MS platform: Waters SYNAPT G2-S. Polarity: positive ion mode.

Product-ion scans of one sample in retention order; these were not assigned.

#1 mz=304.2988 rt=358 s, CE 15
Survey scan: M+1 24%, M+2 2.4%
minor (below 10%): 134.0954 / 148.0755 / 150.8757 / 190.0876 / 192.9784 / 201.0954 / 213.2447 / 215.0818 / 227.2654 / 232.1384 / 240.7681 / 256.0189 / 272.1642 / 287.1712 / 290.1458 / 291.0273 | moderate (10-40%): 131.1261 / 190.1408 / 262.1789 / 264.9275 | major (above 40% of base peak): 212.2371 / 304.2972

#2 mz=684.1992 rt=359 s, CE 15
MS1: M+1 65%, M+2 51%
minor (below 10%): 149.0446 / 207.0381 / 356.0670 / 400.9860 | moderate (10-40%): 147.0662 / 207.0310 / 222.0846 / 267.0003 / 281.0468 / 281.0537 / 324.9856 / 342.0133 / 343.0157 / 360.0318 / 430.0891 / 431.0865 / 684.2056 | major (above 40% of base peak): 221.0837 / 341.0167 / 342.0205 / 355.0696 / 429.0862

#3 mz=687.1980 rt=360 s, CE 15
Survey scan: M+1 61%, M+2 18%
moderate (10-40%): 123.1140 / 209.0266 / 324.9836 / 429.0902 / 432.0874 / 687.2037 | major (above 40% of base peak): 147.0660 / 148.0704 / 208.0347 / 209.0317 / 221.0849 / 266.9958 / 341.0123 / 341.0182 / 342.0144 / 342.0225 / 343.0153 / 355.0734 / 357.0668 / 429.0832 / 431.0790 / 431.0923

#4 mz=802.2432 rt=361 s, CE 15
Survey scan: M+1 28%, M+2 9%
major (above 40% of base peak): 114.0586 / 129.0561 / 207.1223 / 422.6623 / 423.5138 / 450.2313 / 458.7225 / 523.2261 / 556.2662 / 585.2842 / 588.0424 / 628.9002 / 632.5259 / 635.7925 / 643.2953 / 644.3740 / 690.4681 / 724.3135 / 738.9741 / 765.3980 / 775.6502 / 793.8237

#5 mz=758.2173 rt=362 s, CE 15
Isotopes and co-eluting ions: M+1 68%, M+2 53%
minor (below 10%): 149.0458 / 283.0490 / 327.9612 / 343.0118 / 356.0715 / 430.0852 | moderate (10-40%): 147.0658 / 184.0740 / 207.0321 / 221.0835 / 266.9995 / 282.0522 / 326.9656 / 342.0187 / 355.0705 / 415.0377 / 416.0366 / 429.0869 / 503.1087 / 758.2164 | major (above 40% of base peak): 281.0509 / 341.0173

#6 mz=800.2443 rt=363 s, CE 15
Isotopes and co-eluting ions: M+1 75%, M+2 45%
moderate (10-40%): 184.0694 / 184.0766 / 202.1227 / 295.8060 / 301.3118 / 400.2433 / 422.2816 / 444.3536 / 464.3837 / 472.4378 / 481.6833 / 520.9603 / 545.0560 / 545.8210 / 562.7583 / 567.7011 / 609.1734 / 655.8557 / 666.9858 / 668.1741 / 778.0594 | major (above 40% of base peak): 405.8874

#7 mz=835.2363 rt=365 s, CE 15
moderate (10-40%): 207.0311 / 221.0875 / 222.0777 / 222.0856 / 223.0850 / 268.9959 / 282.0527 / 283.0464 / 341.0158 / 341.0224 / 343.0118 / 356.0595 / 357.0586 / 483.1056 | major (above 40% of base peak): 147.0649 / 221.0809 / 266.9976 / 281.0510 / 355.0688 / 356.0681 / 357.0691 / 835.2358

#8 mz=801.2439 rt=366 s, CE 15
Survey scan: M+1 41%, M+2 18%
major (above 40% of base peak): 117.0139 / 190.8501 / 260.8724 / 261.7258 / 276.8639 / 371.0851 / 402.3360 / 442.7801 / 469.0483 / 470.1211 / 532.5452 / 543.4902 / 543.6076 / 579.6457 / 638.0880 / 643.3811 / 649.4154 / 683.5018 / 716.3427 / 721.0351 / 775.4851 / 787.9360

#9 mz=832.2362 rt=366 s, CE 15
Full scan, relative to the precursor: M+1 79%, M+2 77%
minor (below 10%): 149.0459 / 222.0866 / 283.0489 / 299.0633 / 326.9580 / 326.9659 / 342.0164 / 356.0620 / 357.0652 / 429.0923 / 832.2393 | moderate (10-40%): 147.0658 / 207.0325 / 221.0843 / 266.9970 / 282.0510 / 341.0164 / 356.0723 / 400.9832 / 415.0336 | major (above 40% of base peak): 281.0496 / 355.0690

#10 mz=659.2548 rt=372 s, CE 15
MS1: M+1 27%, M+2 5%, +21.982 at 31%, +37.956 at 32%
minor (below 10%): 157.1031 / 350.7093 / 361.2704 / 362.2749 / 477.3622 / 495.2581 / 554.2679 | moderate (10-40%): 124.9994 / 270.3225 / 295.0518 / 302.9562 / 328.1875 / 329.0353 / 404.9094 / 479.2855 / 481.2117 / 519.4485 / 563.1465 / 563.3864 | major (above 40% of base peak): 298.9911 / 479.1836 / 659.2525

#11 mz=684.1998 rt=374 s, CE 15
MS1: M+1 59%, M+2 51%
minor (below 10%): 357.0661 | moderate (10-40%): 147.0658 / 208.0339 / 221.0899 / 267.9981 / 281.0467 / 281.0546 / 282.0516 / 325.9878 / 342.0174 / 400.9824 / 429.0774 / 430.0893 / 684.2023 | major (above 40% of base peak): 207.0311 / 221.0829 / 266.9979 / 324.9868 / 341.0162 / 343.0159 / 355.0679 / 429.0890

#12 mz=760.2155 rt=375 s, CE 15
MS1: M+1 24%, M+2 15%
moderate (10-40%): 147.0663 / 184.0724 / 207.0328 / 208.0313 / 266.9994 / 326.9597 / 328.9644 / 355.0672 / 356.0695 / 416.0380 / 417.0359 / 429.0899 / 430.0879 / 431.0887 / 498.8338 / 504.1071 | major (above 40% of base peak): 221.0835 / 281.0509 / 282.0522 / 283.0512 / 341.0173 / 342.0190

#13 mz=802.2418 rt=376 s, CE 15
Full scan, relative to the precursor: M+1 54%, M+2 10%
moderate (10-40%): 113.0627 / 184.0701 / 206.9658 / 283.0536 / 363.2493 / 375.1727 / 569.4047 / 584.0626 / 588.5671 / 612.3622 / 625.3595 / 644.5570 / 673.7972 / 686.9811 / 722.5453 / 747.8962 / 754.4240 / 800.4946 | major (above 40% of base peak): 184.0753 / 219.1866 / 334.2772 / 569.4401

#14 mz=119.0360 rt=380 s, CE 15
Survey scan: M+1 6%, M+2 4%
major (above 40% of base peak): 109.9912 / 112.7903

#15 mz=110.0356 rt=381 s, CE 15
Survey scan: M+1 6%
major (above 40% of base peak): 100.7888 / 110.0336

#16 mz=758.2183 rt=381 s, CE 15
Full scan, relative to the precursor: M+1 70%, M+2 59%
minor (below 10%): 265.0201 / 267.0024 / 324.9860 / 342.0214 / 416.0401 / 504.1045 / 758.2189 | moderate (10-40%): 147.0662 / 149.0450 / 184.0741 / 207.0330 / 283.0478 / 326.9651 / 342.0138 / 355.0694 / 415.0361 / 429.0861 / 503.1050 | major (above 40% of base peak): 221.0838 / 281.0515 / 282.0522 / 341.0182

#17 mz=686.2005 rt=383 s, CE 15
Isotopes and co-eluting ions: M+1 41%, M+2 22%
moderate (10-40%): 147.0655 / 207.0283 / 207.0324 / 209.0315 / 221.0833 / 221.0913 / 281.0522 / 282.0546 / 283.0513 / 344.0083 / 344.0168 / 358.0650 / 429.0841 / 430.0948 / 431.0843 / 431.0967 / 686.2073 | major (above 40% of base peak): 266.9984 / 341.0192 / 342.0151 / 343.0172 / 355.0685

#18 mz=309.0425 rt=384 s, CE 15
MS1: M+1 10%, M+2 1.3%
moderate (10-40%): 108.9719 / 137.0467 / 157.0997 / 162.1267 / 181.0094 / 208.0128 / 225.1294 / 227.0061 / 258.1431 / 274.1834 / 275.1565 | major (above 40% of base peak): 107.0508 / 110.0604 / 133.1048 / 178.0654 / 183.1145 / 251.9713 / 252.9474 / 254.9535 / 262.1814 / 263.1790 / 264.1952

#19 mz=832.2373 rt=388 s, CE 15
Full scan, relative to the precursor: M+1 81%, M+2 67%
minor (below 10%): 265.0179 / 326.9612 / 326.9687 / 342.0235 / 401.9886 / 415.0339 / 415.0421 | moderate (10-40%): 147.0663 / 184.0734 / 207.0330 / 267.0000 / 267.9985 / 282.0519 / 341.0185 / 355.0627 / 356.0685 / 357.0673 / 429.0862 / 832.2382 | major (above 40% of base peak): 221.0847 / 281.0508 / 355.0696

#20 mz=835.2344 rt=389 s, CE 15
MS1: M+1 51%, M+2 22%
moderate (10-40%): 147.0649 / 184.0757 / 207.0319 / 223.0829 / 268.9961 / 281.0559 / 283.0474 / 283.0581 / 328.9623 / 341.0186 / 343.0167 / 416.0400 / 417.0329 / 431.0854 / 835.2277 | major (above 40% of base peak): 221.0832 / 281.0509 / 282.0515 / 355.0685 / 356.0711 / 357.0634 / 357.0749

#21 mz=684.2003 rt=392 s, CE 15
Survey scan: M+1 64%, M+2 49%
minor (below 10%): 222.0860 / 324.9848 / 356.0703 / 430.0767 | moderate (10-40%): 147.0671 / 208.0334 / 221.0879 / 266.9969 / 267.0036 / 281.0529 / 342.0126 / 342.0243 / 343.0149 / 355.0699 / 355.0772 / 400.9850 / 430.0877 / 684.1966 | major (above 40% of base peak): 207.0318 / 221.0827 / 341.0175 / 429.0886

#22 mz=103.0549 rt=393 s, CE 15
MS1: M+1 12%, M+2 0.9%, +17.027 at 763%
major (above 40% of base peak): 103.0549

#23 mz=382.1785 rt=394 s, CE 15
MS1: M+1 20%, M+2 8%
minor (below 10%): 125.0172 / 127.0334 / 128.0202 / 170.0748 / 187.0935 / 338.1894 | moderate (10-40%): 126.0251 / 186.1024 | major (above 40% of base peak): 185.0987

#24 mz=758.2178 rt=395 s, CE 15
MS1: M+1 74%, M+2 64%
minor (below 10%): 149.0458 / 415.0302 / 415.0401 / 416.0366 / 758.2214 | moderate (10-40%): 147.0658 / 184.0735 / 207.0335 / 221.0846 / 266.9989 / 282.0518 / 283.0492 / 326.9662 / 341.0187 / 342.0187 / 343.0123 / 355.0691 / 429.0891 / 430.0887 / 503.1036 / 504.1105 | major (above 40% of base peak): 281.0510

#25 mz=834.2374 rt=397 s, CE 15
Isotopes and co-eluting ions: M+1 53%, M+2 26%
moderate (10-40%): 147.0651 / 148.0652 / 149.0452 / 184.0737 / 221.0824 / 267.0037 / 268.0005 / 268.9976 / 282.0482 / 283.0527 / 284.0481 / 341.0133 / 356.0577 / 417.0288 / 429.0897 / 431.0821 / 834.2311 | major (above 40% of base peak): 222.0852 / 281.0501 / 355.0692 / 356.0705 / 357.0670

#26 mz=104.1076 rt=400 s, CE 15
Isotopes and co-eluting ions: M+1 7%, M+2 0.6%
minor (below 10%): 104.2430 / 104.3857 | major (above 40% of base peak): 104.1072

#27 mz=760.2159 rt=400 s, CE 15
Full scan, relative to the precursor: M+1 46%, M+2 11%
moderate (10-40%): 147.0665 / 148.0666 / 207.0316 / 221.0823 / 221.0877 / 283.0432 / 283.0515 / 284.0507 / 326.9658 / 342.0194 / 343.0169 / 355.0698 / 356.0703 / 415.0385 / 416.0399 / 504.1044 / 505.1074 / 760.2132 | major (above 40% of base peak): 184.0732 / 281.0506 / 282.0529 / 341.0180

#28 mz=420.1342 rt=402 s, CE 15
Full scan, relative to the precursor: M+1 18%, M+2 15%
moderate (10-40%): 120.0836 / 145.0666 / 155.1188 / 163.9829 / 189.1638 / 197.1269 / 198.0945 / 207.9663 / 210.2672 / 216.1475 / 224.0587 / 248.8521 / 251.1290 / 269.7953 / 310.2162 / 333.0665 / 335.2538 / 405.7941 | major (above 40% of base peak): 180.2230 / 223.0499 / 223.0541 / 346.1961

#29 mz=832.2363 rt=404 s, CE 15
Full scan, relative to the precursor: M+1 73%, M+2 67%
minor (below 10%): 147.0680 / 222.0866 / 285.0064 / 341.0229 / 342.0197 / 416.0380 | moderate (10-40%): 147.0646 / 184.0759 / 207.0331 / 221.0843 / 266.9986 / 282.0515 / 326.9648 / 341.0171 / 356.0665 / 356.0743 / 357.0685 / 400.9829 / 415.0391 / 832.2346 | major (above 40% of base peak): 281.0500 / 355.0687

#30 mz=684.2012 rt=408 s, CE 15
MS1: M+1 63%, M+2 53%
minor (below 10%): 148.0707 / 149.0467 / 356.0661 / 356.0755 / 357.0659 / 400.9865 / 401.9889 | moderate (10-40%): 147.0661 / 207.0310 / 221.0853 / 222.0841 / 266.9983 / 281.0497 / 324.9863 / 342.0175 / 343.0123 / 355.0683 / 430.0860 / 431.0823 / 684.2003 | major (above 40% of base peak): 341.0172 / 429.0886

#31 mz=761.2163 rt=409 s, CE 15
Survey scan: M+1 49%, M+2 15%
moderate (10-40%): 147.0659 / 148.0669 / 184.0748 / 207.0329 / 209.0289 / 221.0843 / 266.9966 / 282.0507 / 326.9644 / 328.9625 / 342.0161 / 357.0668 / 418.0340 / 429.0856 / 431.0829 / 505.1009 / 505.1098 / 656.7791 | major (above 40% of base peak): 281.0507 / 283.0500 / 341.0186 / 343.0153

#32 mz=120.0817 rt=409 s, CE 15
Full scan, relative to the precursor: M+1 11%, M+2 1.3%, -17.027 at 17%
moderate (10-40%): 102.0478 / 102.1066 / 103.0543 | major (above 40% of base peak): 104.1069 / 120.0824

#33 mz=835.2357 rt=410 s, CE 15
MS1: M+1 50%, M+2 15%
moderate (10-40%): 184.0729 / 221.0825 / 221.0885 / 223.0837 / 266.9963 / 268.9963 / 283.0449 / 325.9875 / 341.0200 / 342.0188 / 343.0147 / 401.9962 / 402.9801 / 417.0331 / 835.2265 | major (above 40% of base peak): 267.0015 / 281.0500 / 282.0496 / 355.0673 / 356.0704 / 357.0657 / 357.0747

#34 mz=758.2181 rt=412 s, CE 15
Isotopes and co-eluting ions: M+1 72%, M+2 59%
minor (below 10%): 222.0886 / 282.0591 / 343.0171 / 415.0357 / 416.0303 / 429.0819 | moderate (10-40%): 147.0667 / 149.0455 / 207.0327 / 221.0844 / 266.9983 / 282.0506 / 283.0485 / 326.9668 / 342.0169 / 355.0690 / 356.0706 / 503.1050 / 758.2192 | major (above 40% of base peak): 184.0739 / 281.0513 / 341.0176

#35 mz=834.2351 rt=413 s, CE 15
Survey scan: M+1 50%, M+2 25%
moderate (10-40%): 147.0683 / 207.0317 / 222.0869 / 266.9996 / 267.9966 / 269.0016 / 283.0470 / 326.9704 / 328.9626 / 341.0162 / 342.0199 / 356.0656 / 356.0744 / 357.0684 / 358.0659 / 563.4990 / 834.2375 | major (above 40% of base peak): 184.0737 / 221.0841 / 281.0511 / 282.0527 / 355.0703

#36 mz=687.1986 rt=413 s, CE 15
moderate (10-40%): 176.8749 / 185.0753 / 223.0845 / 268.9974 / 282.0547 / 283.0430 / 345.0152 / 355.0732 / 402.9900 / 573.9564 / 576.3572 | major (above 40% of base peak): 188.9619 / 207.0352 / 207.1228 / 221.0867 / 341.0173 / 343.0134 / 343.0209 / 357.0707 / 429.0857 / 431.0907 / 523.4645

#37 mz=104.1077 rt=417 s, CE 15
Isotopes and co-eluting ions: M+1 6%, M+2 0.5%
major (above 40% of base peak): 104.1079

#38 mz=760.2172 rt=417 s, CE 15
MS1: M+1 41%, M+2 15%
minor (below 10%): 207.0338 / 208.0348 / 284.0486 / 327.9651 / 429.0909 / 430.0856 / 503.1057 / 504.1131 | moderate (10-40%): 147.0650 / 221.0826 / 222.0904 / 282.0522 / 341.0120 / 341.0250 / 342.0193 / 343.0119 / 355.0678 / 416.0367 / 760.2151 | major (above 40% of base peak): 184.0735 / 281.0503 / 283.0484

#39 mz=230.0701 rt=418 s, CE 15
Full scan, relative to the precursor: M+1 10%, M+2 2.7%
moderate (10-40%): 103.0538 | major (above 40% of base peak): 131.0598 / 131.0733 / 140.0382 / 194.9572 / 195.9588 / 212.9698 / 213.9911 / 222.8577

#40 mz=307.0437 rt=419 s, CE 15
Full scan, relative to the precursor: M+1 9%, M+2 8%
major (above 40% of base peak): 102.0367 / 118.1470 / 133.9255 / 149.0959 / 150.0791 / 155.1731 / 157.0887 / 171.0400 / 181.0211 / 196.9782 / 204.7664 / 214.1218 / 219.0083 / 223.0290 / 224.8317 / 230.2634 / 252.1294 / 266.9744 / 272.1646 / 287.0432 / 295.0751 / 299.2858

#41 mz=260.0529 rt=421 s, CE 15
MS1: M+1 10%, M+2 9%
moderate (10-40%): 141.0697 / 186.9589 / 200.0446 / 200.9842 / 202.0815 / 203.1049 / 212.2056 / 238.0857 / 244.1751 | major (above 40% of base peak): 104.1051 / 104.1095 / 132.0516 / 155.0161 / 156.0833 / 170.0468 / 174.0716 / 188.0827 / 190.1014 / 245.0648

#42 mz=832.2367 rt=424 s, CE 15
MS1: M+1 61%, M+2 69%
minor (below 10%): 149.0446 / 400.9878 / 451.0750 | moderate (10-40%): 147.0663 / 184.0736 / 207.0325 / 222.0850 / 267.0004 / 283.0492 / 341.0134 / 341.0186 / 342.0229 / 356.0728 / 357.0679 / 429.0869 / 431.0787 / 503.1043 / 832.2358 | major (above 40% of base peak): 221.0846 / 281.0511 / 282.0511 / 355.0701

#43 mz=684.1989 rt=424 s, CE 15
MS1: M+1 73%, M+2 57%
minor (below 10%): 208.0318 / 326.9670 / 343.0128 / 344.0167 / 356.0692 / 431.0863 / 431.0963 / 449.4457 | moderate (10-40%): 147.0663 / 207.0323 / 221.0797 / 221.0851 / 266.9997 / 281.0531 / 342.0127 / 342.0222 / 355.0692 / 429.0868 / 430.0971 / 684.1925 / 684.2090 | major (above 40% of base peak): 341.0176

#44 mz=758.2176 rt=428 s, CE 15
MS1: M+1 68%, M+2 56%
minor (below 10%): 147.0641 / 168.8320 / 184.0695 / 283.0524 / 356.0671 / 430.0833 / 503.1109 / 504.1026 / 758.2181 | moderate (10-40%): 148.0678 / 184.0758 / 207.0327 / 221.0845 / 266.9986 / 282.0487 / 326.9660 / 342.0186 / 355.0712 / 415.0366 / 429.0890 | major (above 40% of base peak): 281.0512 / 341.0168

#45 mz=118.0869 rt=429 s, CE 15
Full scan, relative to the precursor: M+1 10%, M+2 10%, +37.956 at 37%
moderate (10-40%): 118.0924 / 118.2912 | major (above 40% of base peak): 118.0844

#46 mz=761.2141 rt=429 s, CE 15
moderate (10-40%): 209.0274 / 221.0834 / 223.0792 / 267.0155 / 323.8627 / 326.9646 / 328.9662 / 343.0126 / 343.0200 / 344.0131 / 355.0761 / 356.0719 / 402.2618 / 416.0364 / 430.0820 / 467.3904 / 596.8915 | major (above 40% of base peak): 149.0620 / 281.0509 / 282.0540 / 283.0464 / 342.0161

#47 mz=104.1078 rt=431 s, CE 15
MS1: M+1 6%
minor (below 10%): 100.4640 / 100.7515 / 101.2404 / 102.4104 | major (above 40% of base peak): 104.1075

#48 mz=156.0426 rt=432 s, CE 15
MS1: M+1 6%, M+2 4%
major (above 40% of base peak): 105.6916 / 129.7972 / 145.5488 / 145.5619

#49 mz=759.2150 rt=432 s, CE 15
minor (below 10%): 208.0349 / 250.9721 / 282.0450 / 283.0482 / 328.9621 / 415.0404 / 627.2001 / 759.2249 | moderate (10-40%): 147.0661 / 149.0465 / 184.0717 / 207.0308 / 221.0843 / 222.0842 / 267.0000 / 282.0534 / 326.9622 / 355.0723 / 429.0875 / 708.1534 | major (above 40% of base peak): 281.0503 / 341.0163

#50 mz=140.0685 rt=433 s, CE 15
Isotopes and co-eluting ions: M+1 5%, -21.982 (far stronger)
major (above 40% of base peak): 114.2272 / 127.9631

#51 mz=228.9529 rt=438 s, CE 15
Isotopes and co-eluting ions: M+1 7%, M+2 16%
moderate (10-40%): 171.0889 | major (above 40% of base peak): 105.9957 / 114.0536 / 122.0604 / 131.0099 / 163.0537 / 174.1168 / 182.8850 / 190.0014 / 225.8026

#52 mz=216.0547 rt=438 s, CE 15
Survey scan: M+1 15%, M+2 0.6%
major (above 40% of base peak): 121.0622 / 125.9884 / 133.0055 / 156.0333 / 172.0677 / 177.0905 / 183.0159

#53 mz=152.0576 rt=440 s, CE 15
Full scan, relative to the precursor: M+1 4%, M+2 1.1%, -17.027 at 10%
minor (below 10%): 103.1170 / 127.0508 / 137.0837 | moderate (10-40%): 107.0343 / 107.0746 / 112.0517 / 126.8561 | major (above 40% of base peak): 110.0364 / 135.0308 / 136.0162

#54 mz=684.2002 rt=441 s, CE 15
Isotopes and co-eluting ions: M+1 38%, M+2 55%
minor (below 10%): 149.0454 / 149.0639 / 222.0891 / 268.0015 / 273.0553 / 281.0472 / 400.9856 / 459.9318 | moderate (10-40%): 147.0654 / 207.0330 / 281.0520 / 324.9886 / 342.0254 / 343.0110 / 359.0292 / 401.9828 / 430.0876 | major (above 40% of base peak): 221.0843 / 266.9989 / 341.0169 / 355.0681 / 429.0869

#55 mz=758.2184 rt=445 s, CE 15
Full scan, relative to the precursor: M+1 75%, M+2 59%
minor (below 10%): 125.0013 / 283.0484 / 299.0647 / 356.0730 / 417.0280 / 417.0398 / 429.0850 | moderate (10-40%): 147.0661 / 207.0322 / 221.0829 / 221.0876 / 222.0850 / 267.0007 / 282.0532 / 326.9673 / 342.0165 / 355.0684 / 415.0379 / 758.2183 | major (above 40% of base peak): 184.0732 / 281.0508 / 341.0196

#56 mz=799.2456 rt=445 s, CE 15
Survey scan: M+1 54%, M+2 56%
moderate (10-40%): 111.0424 / 156.0710 / 179.1191 / 185.0715 / 228.9473 / 260.0550 / 350.1634 / 370.0155 / 556.7878 / 632.8063 / 780.2233 | major (above 40% of base peak): 184.0706 / 184.0762 / 228.2118 / 332.0715 / 403.8575 / 619.4687 / 664.4092 / 672.2357 / 700.9622 / 724.3536 / 739.4600

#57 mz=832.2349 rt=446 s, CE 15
minor (below 10%): 149.0448 / 207.0308 / 357.0736 / 400.9890 / 503.1009 / 578.1265 / 815.2035 | moderate (10-40%): 147.0683 / 266.9993 / 282.0510 / 341.0192 / 342.0167 / 355.0772 / 356.0699 / 357.0643 / 415.0361 / 429.0937 / 832.2367 | major (above 40% of base peak): 184.0730 / 221.0845 / 281.0523 / 355.0667

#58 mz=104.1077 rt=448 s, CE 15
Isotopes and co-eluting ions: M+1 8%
moderate (10-40%): 101.7990 | major (above 40% of base peak): 104.1078

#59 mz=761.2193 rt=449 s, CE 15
moderate (10-40%): 184.0729 / 208.0322 / 209.0285 / 265.0254 / 267.9925 / 299.0668 / 341.0172 / 341.0267 / 343.0098 / 343.0195 / 355.0684 / 357.0644 / 369.0711 / 416.0332 / 429.0897 / 467.0251 / 504.1043 / 512.3800 | major (above 40% of base peak): 281.0505 / 282.0491 / 283.0476 / 342.0219

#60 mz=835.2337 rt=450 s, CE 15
moderate (10-40%): 147.0660 / 266.9984 / 281.0536 / 283.0473 / 284.0454 / 305.0266 / 341.0179 / 342.0200 / 343.0144 / 356.0677 / 356.0747 / 357.0620 / 400.9875 / 416.0360 / 431.0876 / 434.0894 / 550.4890 | major (above 40% of base peak): 221.0844 / 281.0472 / 282.0479 / 355.0683 / 357.0685

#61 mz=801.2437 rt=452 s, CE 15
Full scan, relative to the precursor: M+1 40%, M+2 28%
moderate (10-40%): 227.1972 / 231.9283 / 258.1223 / 317.8342 / 329.9434 / 368.3576 / 412.4411 / 485.6978 / 544.9758 / 714.3674 / 750.4692 / 775.4718 | major (above 40% of base peak): 142.9555 / 268.2763 / 543.1349 / 579.4534 / 581.7795 / 604.3484 / 627.3513 / 646.8697 / 675.7585 / 796.4662

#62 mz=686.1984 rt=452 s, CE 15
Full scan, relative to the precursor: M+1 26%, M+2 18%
moderate (10-40%): 153.0427 / 176.8748 / 222.0855 / 268.0002 / 281.0580 / 283.0544 / 344.0143 / 357.0664 / 357.0743 / 401.9912 / 430.0808 / 431.0871 / 432.0896 / 449.8107 | major (above 40% of base peak): 207.0319 / 266.9978 / 341.0187 / 342.0203 / 343.0166 / 355.0774 / 429.0844 / 686.2001

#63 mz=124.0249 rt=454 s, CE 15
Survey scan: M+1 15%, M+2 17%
moderate (10-40%): 107.0492 / 110.0861 | major (above 40% of base peak): 120.0797
